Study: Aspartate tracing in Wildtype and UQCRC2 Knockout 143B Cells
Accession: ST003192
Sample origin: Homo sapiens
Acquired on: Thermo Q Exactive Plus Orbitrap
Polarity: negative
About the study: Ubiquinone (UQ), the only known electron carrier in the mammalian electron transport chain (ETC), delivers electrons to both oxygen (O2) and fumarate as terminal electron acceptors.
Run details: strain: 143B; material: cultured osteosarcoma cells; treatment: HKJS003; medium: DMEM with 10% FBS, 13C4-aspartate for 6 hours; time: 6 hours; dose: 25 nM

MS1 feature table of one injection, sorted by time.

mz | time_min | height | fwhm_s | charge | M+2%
116.931 | 16.24 | 4.2e4 | 7 | - | -
99.924 | 16.27 | 1.8e5 | 15 | - | -
145.051 | 16.29 | 2.4e5 | 13 | - | -
122.035 | 16.29 | 2.3e5 | 9 | - | -
98.023 | 16.29 | 2.1e5 | 82 | - | -
148.050 | 16.29 | 1.9e5 | 19 | - | -
163.061 | 16.29 | 1.9e5 | 9 | - | -
134.035 | 16.29 | 1.9e5 | 10 | - | -
91.029 | 16.29 | 1.7e5 | 18 | - | -
136.050 | 16.29 | 1.6e5 | 9 | - | -
92.024 | 16.29 | 1.5e5 | 18 | - | -
121.051 | 16.29 | 1.4e5 | 22 | - | -
118.040 | 16.29 | 1.3e5 | 20 | - | -
175.061 | 16.29 | 1.2e5 | 9 | - | -
133.051 | 16.29 | 1.2e5 | 10 | - | -
105.044 | 16.29 | 1.1e5 | 15 | - | -
137.034 | 16.29 | 1.0e5 | 20 | - | -
162.066 | 16.29 | 9.9e4 | 9 | - | -
108.019 | 16.29 | 9.1e4 | 9 | - | -
189.077 | 16.29 | 8.3e4 | 7 | - | -
149.046 | 16.29 | 8.1e4 | 7 | - | -
186.077 | 16.29 | 7.9e4 | 9 | - | -
93.008 | 16.29 | 7.2e4 | 7 | - | -
187.061 | 16.29 | 7.1e4 | 20 | - | -
152.045 | 16.29 | 6.7e4 | 7 | - | -
177.077 | 16.29 | 6.3e4 | 6 | - | -
110.034 | 16.29 | 6.2e4 | 15 | - | -
198.077 | 16.29 | 5.8e4 | 7 | - | -
202.072 | 16.29 | 5.5e4 | 9 | - | -
166.061 | 16.29 | 5.4e4 | 15 | - | -
139.050 | 16.29 | 5.0e4 | 15 | - | -
144.055 | 16.29 | 4.9e4 | 19 | - | -
116.024 | 16.29 | 4.8e4 | 6 | - | -
150.030 | 16.29 | 4.5e4 | 7 | - | -
201.077 | 16.29 | 4.4e4 | 20 | - | -
178.061 | 16.29 | 4.0e4 | 6 | - | -
135.055 | 16.29 | 4.0e4 | 7 | - | -
174.066 | 16.29 | 4.0e4 | 12 | - | -
138.030 | 16.29 | 4.0e4 | 7 | - | -
190.072 | 16.29 | 3.7e4 | 7 | - | -
135.019 | 16.29 | 3.6e4 | 6 | - | -
100.003 | 16.29 | 3.5e4 | 13 | - | -
165.077 | 16.29 | 3.2e4 | 6 | - | -
126.029 | 16.29 | 3.2e4 | 12 | - | -
134.071 | 16.29 | 3.1e4 | 15 | - | -
152.982 | 16.29 | 3.0e4 | 19 | - | -
165.054 | 16.29 | 3.0e4 | 9 | - | -
126.018 | 16.29 | 2.9e4 | 7 | - | -
84.008 | 16.29 | 2.7e4 | 16 | - | -
77.968 | 16.29 | 2.4e4 | 6 | - | -
115.002 | 16.32 | 2.4e4 | 10 | - | -
131.035 | 16.34 | 1.4e5 | 6 | - | -
150.066 | 16.34 | 9.7e4 | 9 | - | -
107.024 | 16.34 | 9.2e4 | 13 | - | -
147.066 | 16.34 | 7.6e4 | 9 | - | -
160.050 | 16.34 | 6.8e4 | 7 | - | -
127.050 | 16.34 | 4.1e4 | 10 | - | -
216.088 | 16.34 | 3.7e4 | 7 | - | -
151.075 | 16.34 | 3.0e4 | 10 | - | -
120.019 | 16.34 | 2.9e4 | 7 | - | -
88.002 | 16.34 | 2.8e4 | 9 | - | -
157.051 | 16.37 | 1.2e5 | 10 | - | -
130.040 | 16.37 | 1.2e5 | 22 | - | -
119.024 | 16.37 | 8.8e4 | 10 | - | -
133.039 | 16.37 | 6.0e4 | 20 | - | -
172.062 | 16.37 | 5.9e4 | 9 | - | -
146.035 | 16.37 | 5.8e4 | 12 | - | -
139.006 | 16.37 | 2.6e4 | 7 | - | -
116.932 | 16.42 | 3.3e4 | 6 | - | -
214.188 | 16.42 | 2.4e4 | 6 | - | -
211.169 | 16.44 | 2.4e4 | 9 | - | -
109.064 | 16.44 | 2.3e4 | 9 | - | -
